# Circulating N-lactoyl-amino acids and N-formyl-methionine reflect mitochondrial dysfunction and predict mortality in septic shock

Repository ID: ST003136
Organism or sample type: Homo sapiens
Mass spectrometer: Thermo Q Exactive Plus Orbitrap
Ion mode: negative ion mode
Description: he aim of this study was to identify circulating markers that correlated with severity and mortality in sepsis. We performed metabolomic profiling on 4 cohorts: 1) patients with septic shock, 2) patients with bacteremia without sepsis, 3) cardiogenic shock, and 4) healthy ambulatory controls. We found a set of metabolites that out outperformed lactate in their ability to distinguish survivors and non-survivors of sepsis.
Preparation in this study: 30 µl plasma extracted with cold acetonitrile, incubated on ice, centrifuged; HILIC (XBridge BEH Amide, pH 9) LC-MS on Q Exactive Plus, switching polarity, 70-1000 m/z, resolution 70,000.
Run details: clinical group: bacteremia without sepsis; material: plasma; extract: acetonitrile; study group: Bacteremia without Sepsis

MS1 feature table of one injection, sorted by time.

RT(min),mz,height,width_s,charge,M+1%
4.84,182.058,6.5e4,5,-,-
4.84,132.020,5.1e4,49,-,-
4.84,114.935,4.3e4,13,-,-
4.84,223.050,3.8e4,12,-,-
4.84,175.061,3.6e4,14,-,-
4.84,199.007,3.5e4,8,-,-
4.86,296.135,7.2e5,6,-,-
4.86,473.085,4.6e5,5,-,-
4.86,144.066,3.3e5,6,-,-
4.86,134.028,3.3e5,7,-,-
4.86,339.092,3.1e5,9,-,-
4.86,534.050,2.9e5,5,-,-
4.86,514.137,1.9e5,5,-,-
4.86,348.070,1.9e5,6,-,-
4.86,145.014,1.8e5,11,-,-
4.86,506.151,1.7e5,5,-,-
4.86,150.056,1.4e5,7,-,-
4.86,200.969,1.2e5,6,-,-
4.86,136.007,8.1e4,7,-,-
4.86,483.148,7.1e4,5,-,-
4.86,112.937,6.5e4,5,-,-
4.86,361.007,5.7e4,19,-,-
4.86,386.987,4.7e4,6,-,-
4.86,215.015,4.4e4,8,-,-
4.86,171.066,4.4e4,47,-,-
4.86,88.988,4.1e4,8,-,-
4.86,191.108,3.3e4,42,-,-
4.88,198.075,8.0e5,7,1,8
4.88,103.040,8.0e5,12,-,-
4.88,451.103,6.4e5,5,-,-
4.88,134.895,5.2e5,7,-,-
4.88,476.025,3.7e5,7,-,-
4.88,307.047,3.5e5,6,-,-
4.88,255.133,1.6e5,6,-,-
4.88,136.892,1.5e5,8,-,-
4.88,333.057,1.5e5,7,-,-
4.88,156.064,1.4e5,7,-,-
4.88,278.981,1.3e5,12,-,-
4.88,346.966,1.1e5,5,-,-
4.88,327.064,1.0e5,8,-,-
4.88,620.081,9.6e4,4,-,-
4.88,188.093,9.6e4,5,-,-
4.88,212.060,9.5e4,5,-,-
4.88,411.032,9.0e4,8,-,-
4.88,345.002,8.5e4,7,-,-
4.88,235.072,8.3e4,8,-,-
4.88,214.049,8.0e4,5,-,-
4.88,132.868,8.0e4,8,-,-
4.88,350.109,7.5e4,6,-,-
4.88,343.995,7.1e4,7,-,-
4.88,491.999,7.0e4,6,-,-
4.88,365.089,6.3e4,7,-,-
4.88,80.965,5.7e4,6,-,-
4.88,234.976,5.4e4,49,-,-
4.88,124.040,5.2e4,34,-,-
4.88,98.949,5.1e4,15,-,-
4.88,335.649,4.5e4,9,-,-
4.88,171.020,4.4e4,22,-,-
4.90,319.072,5.1e5,6,-,-
4.90,418.001,4.9e5,6,-,-
4.90,227.961,4.7e5,6,-,-
4.90,326.109,4.6e5,11,1,15
4.90,74.025,4.2e5,8,-,-
4.90,543.015,2.9e5,5,-,-
4.90,257.078,2.5e5,5,-,-
4.90,156.053,2.4e5,16,-,-
4.90,499.052,2.0e5,5,-,-
4.90,84.046,2.0e5,5,-,-
4.90,349.125,1.9e5,5,-,-
4.90,104.036,1.8e5,6,-,-
4.90,291.109,1.8e5,6,-,-
4.90,189.040,1.8e5,7,-,-
4.90,564.997,1.7e5,6,-,-
4.90,251.018,1.6e5,5,-,-
4.90,345.097,1.3e5,6,-,-
4.90,157.123,1.1e5,58,-,-
4.90,623.022,1.1e5,6,-,-
4.90,334.095,7.8e4,6,-,-
4.90,150.067,7.7e4,5,-,-
4.90,135.895,5.9e4,12,-,-
4.90,299.968,5.6e4,12,-,-
4.90,310.114,5.6e4,6,-,-
4.90,201.026,5.4e4,5,-,-
4.90,174.041,4.9e4,8,-,-
4.90,227.202,4.8e4,15,-,-
4.90,245.971,4.5e4,5,-,-
4.90,364.093,4.2e4,5,-,-
4.92,281.067,7.5e5,7,-,-
4.92,275.032,4.3e5,6,-,-
4.92,194.057,3.9e5,6,-,-
4.92,286.978,2.3e5,6,-,-
4.92,210.038,2.2e5,12,-,-
4.92,164.000,1.7e5,7,-,-
4.92,174.077,1.6e5,11,-,-
4.92,150.017,1.3e5,7,-,-
4.92,338.109,1.3e5,8,-,-
4.92,124.013,9.0e4,8,-,-
4.92,357.035,5.9e4,5,-,-
4.92,114.936,4.9e4,11,-,-
4.92,124.052,4.8e4,8,-,-
